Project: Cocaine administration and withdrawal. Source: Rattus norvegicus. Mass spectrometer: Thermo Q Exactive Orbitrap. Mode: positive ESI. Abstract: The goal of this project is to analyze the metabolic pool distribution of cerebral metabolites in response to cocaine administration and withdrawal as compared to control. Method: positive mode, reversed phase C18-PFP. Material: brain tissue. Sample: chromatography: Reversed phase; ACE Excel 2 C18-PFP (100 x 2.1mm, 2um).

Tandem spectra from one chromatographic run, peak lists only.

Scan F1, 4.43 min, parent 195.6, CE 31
(164.0 100.00)|(163.0 56.25)|(177.1 34.67)|(178.1 25.71)|(151.1 18.02)|(135.0 12.72)|(149.1 10.57)|(167.1 10.19)|(154.1 8.20)|(134.1 8.08)|(133.1 7.43)|(150.1 7.24)|(168.1 6.76)|(89.2 5.90)|(165.1 5.56)|(153.2 4.64)|(137.1 4.56)|(179.1 4.39)|(121.1 4.34)|(181.0 4.07)|(152.0 4.05)|(139.2 4.03)|(136.2 3.70)|(138.2 2.96)|(159.2 2.79)

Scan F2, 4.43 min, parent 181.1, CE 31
(134.2 100.00)|(133.1 62.45)|(149.0 47.63)|(135.1 23.30)|(163.1 11.31)|(162.0 5.40)|(132.1 2.84)|(152.1 2.17)|(164.1 2.10)

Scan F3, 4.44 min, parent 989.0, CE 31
(963.8 100.00)|(955.9 47.51)|(957.9 27.95)|(905.0 22.89)|(817.4 20.95)|(963.1 12.23)|(871.7 8.94)|(919.7 6.47)|(951.9 6.06)|(818.4 5.68)|(523.5 5.35)|(503.2 5.09)|(965.8 4.07)|(916.4 4.05)|(919.0 3.98)|(602.3 3.13)|(904.4 2.97)|(375.2 2.84)|(730.3 2.73)|(927.5 2.60)|(966.7 2.34)|(965.2 2.25)|(951.3 2.24)|(921.2 2.18)|(976.7 2.08)

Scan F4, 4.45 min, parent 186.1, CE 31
(169.0 100.00)|(167.0 94.87)|(110.1 72.31)|(168.2 54.20)|(158.1 41.26)|(123.1 22.81)|(153.0 21.06)|(157.1 20.06)|(141.1 13.78)|(126.2 13.21)|(154.1 12.40)|(139.1 11.42)|(149.1 11.02)|(140.2 10.99)|(151.2 10.65)|(143.1 9.99)|(111.1 8.47)|(125.1 6.63)|(159.1 6.56)|(138.2 5.19)|(142.2 5.02)|(155.1 4.93)|(170.0 4.88)|(129.1 4.53)|(109.1 3.91)|(85.1 3.81)|(107.2 3.59)|(150.3 3.34)

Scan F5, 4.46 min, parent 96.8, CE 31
(69.1 100.00)|(55.1 87.21)|(79.1 71.92)|(96.9 5.80)|(67.0 3.26)

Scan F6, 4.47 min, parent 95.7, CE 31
(67.2 100.00)|(68.2 25.71)|(81.1 4.50)

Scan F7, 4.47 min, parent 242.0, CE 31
(225.1 100.00)

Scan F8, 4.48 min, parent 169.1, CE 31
(151.1 100.00)|(150.1 69.43)|(137.0 33.94)|(141.1 19.48)|(123.2 9.12)|(107.1 4.46)|(109.1 3.59)|(152.1 3.11)|(125.2 2.44)

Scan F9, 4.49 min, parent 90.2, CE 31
(72.1 100.00)|(62.2 35.50)|(61.5 12.49)|(59.1 6.20)|(57.1 4.10)|(73.1 3.74)|(58.1 3.67)|(60.2 3.02)

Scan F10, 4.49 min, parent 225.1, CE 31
(133.1 100.00)|(207.1 53.56)|(161.1 42.70)|(174.1 21.47)|(165.0 9.28)|(134.1 8.23)|(119.1 5.94)|(208.1 5.86)|(189.1 5.38)|(162.2 4.09)|(179.1 4.06)|(192.1 3.22)|(177.2 2.27)

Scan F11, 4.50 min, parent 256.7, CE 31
(239.1 100.00)|(238.0 63.57)|(225.0 56.49)|(226.9 54.44)|(211.1 46.44)|(224.1 35.96)|(213.0 30.32)|(248.4 27.83)|(242.9 24.84)|(210.1 24.57)|(228.1 22.75)|(229.1 17.63)|(214.1 16.88)|(199.2 16.19)|(221.2 15.99)|(183.1 13.04)|(129.1 13.01)|(135.1 12.55)|(257.1 12.54)|(212.0 12.01)|(192.9 11.47)|(237.3 10.97)|(226.0 10.17)|(197.2 9.77)|(196.2 9.76)|(194.1 9.68)|(127.0 8.88)|(220.5 8.71)

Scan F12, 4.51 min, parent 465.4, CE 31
(447.2 100.00)|(446.3 73.19)|(287.3 71.14)|(420.2 40.23)|(315.2 36.21)|(433.0 30.49)|(448.3 29.39)|(432.1 27.25)|(455.3 26.98)|(288.2 21.66)|(450.8 20.56)|(299.3 18.44)|(220.1 15.69)|(422.8 15.53)|(421.1 14.66)|(406.0 14.04)|(407.2 14.03)|(437.2 13.98)|(316.3 13.44)|(309.0 12.35)|(389.1 12.18)|(465.6 12.07)|(435.3 10.94)|(434.3 10.88)|(419.3 10.74)|(350.4 10.55)|(418.0 10.44)|(240.3 9.89)
